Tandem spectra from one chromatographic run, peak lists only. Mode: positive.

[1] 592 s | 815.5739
strong (>30%): 815.5736
weak (<5%): 389.2551 447.2974 505.3419 563.3840 621.4276

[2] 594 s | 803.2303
strong (>30%): 800.5505 801.0512 801.5538 803.2344
medium (5-30%): 117.0924 389.2552 447.2963 505.3413 563.3839 621.4276 679.4691
weak (<5%): 157.1067 175.1340 737.5079

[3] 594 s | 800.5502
strong (>30%): 800.5498
medium (5-30%): 447.3014 505.3414
weak (<5%): 99.0815 117.0930 175.1352 186.1277 226.9530 389.2530 563.3824 621.4252 679.4744 737.5063 795.5499

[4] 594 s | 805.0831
strong (>30%): 802.9008 803.2336 803.5687
medium (5-30%): 389.2545 447.2993 801.0515 801.5544 802.0545
weak (<5%): 226.9547 563.3842 621.4292 679.4704 737.5093 802.5582

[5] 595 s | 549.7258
strong (>30%): 158.9651 216.9255 389.2518 447.3054 546.4873 547.3949

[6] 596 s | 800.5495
strong (>30%): 800.5498
medium (5-30%): 226.9542
weak (<5%): 117.0910 175.1360 186.1268 313.2029 389.2571 447.3006 505.3416 563.3865 621.4266 679.4715 737.5073 778.0543

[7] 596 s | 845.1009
strong (>30%): 815.5734 845.0957
medium (5-30%): 816.0757 816.5781 841.5946 841.9297 842.2640 842.5944 842.9300
weak (<5%): 226.9557 802.9023 803.2324 843.2678 843.5868

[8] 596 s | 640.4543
strong (>30%): 637.4484 640.4541
medium (5-30%): 158.9657 226.9542 255.2336 283.2659 325.2038 390.8598 636.9420 637.1963 637.6985 637.9418 638.4550
weak (<5%): 335.3473

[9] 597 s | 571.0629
strong (>30%): 571.0641
weak (<5%): 90.9787 158.9658 226.9540 227.9549 322.8758 380.2502 390.8595 438.2870 505.3567 551.3722 551.7283 569.4171

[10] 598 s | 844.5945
strong (>30%): 844.5965
medium (5-30%): 841.9266 842.2640
weak (<5%): 117.0925 505.3392 563.3867 621.4325 802.8956 815.5758 816.0736 841.5939 842.5994 842.9283

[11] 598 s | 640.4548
strong (>30%): 640.4557
medium (5-30%): 226.9531 283.2670 284.2755 311.2970 325.2068 390.8593 636.9428 637.1939 637.4440 637.6957 637.9500
weak (<5%): 322.8707 335.3577

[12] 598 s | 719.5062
strong (>30%): 719.5041
medium (5-30%): 158.9666 226.9548 243.9422 330.8927 398.8817 716.8097 717.4812 717.8170
weak (<5%): 216.9301 242.9253 320.8776 348.9023 466.8723

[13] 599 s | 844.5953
strong (>30%): 844.5955
weak (<5%): 117.0936 389.2558 447.2995 505.3435 563.3879 621.4271 679.4680 815.5685 841.5929 841.9291 842.2655 842.5978 842.9320

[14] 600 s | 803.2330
strong (>30%): 803.2352
medium (5-30%): 226.9556 800.5505 801.0541 801.5506
weak (<5%): 351.2351 362.9305 389.2573 409.2731 438.2915 438.7922 496.3440 554.8805 801.6307

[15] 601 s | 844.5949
strong (>30%): 844.5950
weak (<5%): 447.2977 505.3445 563.3857 621.4229 679.4709 737.5133 841.5916 841.9312 842.2599 842.5952

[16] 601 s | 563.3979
strong (>30%): 90.9779 158.9656 226.9538
medium (5-30%): 117.0920 371.2429 380.2508 389.2543 409.2722 409.7807 438.2867 447.2987 467.3166 505.3391 561.4039

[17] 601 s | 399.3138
strong (>30%): 399.3149
medium (5-30%): 129.9899 397.2990
weak (<5%): 158.9669

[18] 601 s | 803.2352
strong (>30%): 803.2330
medium (5-30%): 800.5502 801.0524
weak (<5%): 117.0963 158.9651 216.9281 226.9534 351.2280 438.2999 467.3170 467.8081 496.3371 583.4028 801.5572

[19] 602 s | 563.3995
strong (>30%): 158.9663 226.9549
medium (5-30%): 90.9773 117.0934 313.2020 331.2144 371.2460 389.2550 409.2757 438.2951 447.2966 467.3167 505.3406 561.4062

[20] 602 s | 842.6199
strong (>30%): 117.0918 157.1044 157.1238 175.1353 186.1270 226.9546 389.2572 447.2973 505.3420 563.3842 621.4273 679.4686 737.5138 795.5603

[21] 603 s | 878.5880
strong (>30%): 844.5945 845.0970 845.5986
medium (5-30%): 846.0994 846.6037
weak (<5%): 226.9542 843.5960 844.0920 844.3889 845.4119 846.0146 847.0920

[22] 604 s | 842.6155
strong (>30%): 117.0922 175.1348 186.1261 226.9538 233.1774 389.2567 447.2989 505.3422 563.3830 621.4224 622.4299 679.4688 737.5130 795.5580

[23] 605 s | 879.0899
strong (>30%): 844.5947 845.0963 845.5987
medium (5-30%): 846.1014 846.6002
weak (<5%): 226.9546 843.5872 844.0866 844.9097 847.1047

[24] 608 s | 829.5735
strong (>30%): 829.5713
medium (5-30%): 226.9556 803.2288 803.5652 803.9032
weak (<5%): 117.0934 157.1234 420.8936 447.2994 563.3836 621.4255 679.4732 802.8983 804.2380

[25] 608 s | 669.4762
strong (>30%): 226.9533 669.4784
medium (5-30%): 90.9775 158.9665 265.9660 283.2662 309.2837 310.2898 352.8392 666.6078 667.4548 667.6116 667.7928
weak (<5%): 311.2994

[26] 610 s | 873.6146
strong (>30%): 873.6157
medium (5-30%): 844.5911 845.0993
weak (<5%): 175.1326 186.1274 215.1452 226.9543 362.9283 447.2957 505.3367 563.3874 738.5068 795.5421 845.5945

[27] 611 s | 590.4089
strong (>30%): 590.4085
weak (<5%): 142.9403 158.9667 218.9215 226.9569 252.8786 389.2601 447.3007 467.3167 505.3418 563.3923 587.5550 588.5577

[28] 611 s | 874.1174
strong (>30%): 874.1172
weak (<5%): 117.0941 157.1233 226.9543 389.2562 447.2988 563.3839 621.4216 679.4683 737.5142 844.5943 845.0947 845.5970 872.6075

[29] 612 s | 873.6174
strong (>30%): 873.6157
weak (<5%): 117.0930 186.1242 226.9533 447.2982 505.3409 563.3813 737.5172 844.5941 845.0990

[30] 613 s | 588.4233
strong (>30%): 117.0926 216.9253 226.9542 313.2020 380.2547 389.2537 438.2973 447.3011 467.3136 496.3392 505.3421 563.3854 564.3929 588.4194

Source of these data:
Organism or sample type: Homo sapiens
Acquired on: impact
Study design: Fecal metabolomics of children and adolescents with type 1 diabetes compared with healthy controls. Stool extracts were analysed by untargeted LC-MS/MS, with solvent, resuspension and no-injection blanks and standard mixes as controls.
Sample: clinical group: healthy; material: feces; method: C18 reverse phase, positive ESI, Bruker Maxis Impact; extract: methanol-water (1:1)
Dataset: SEED Grants - - Fecal
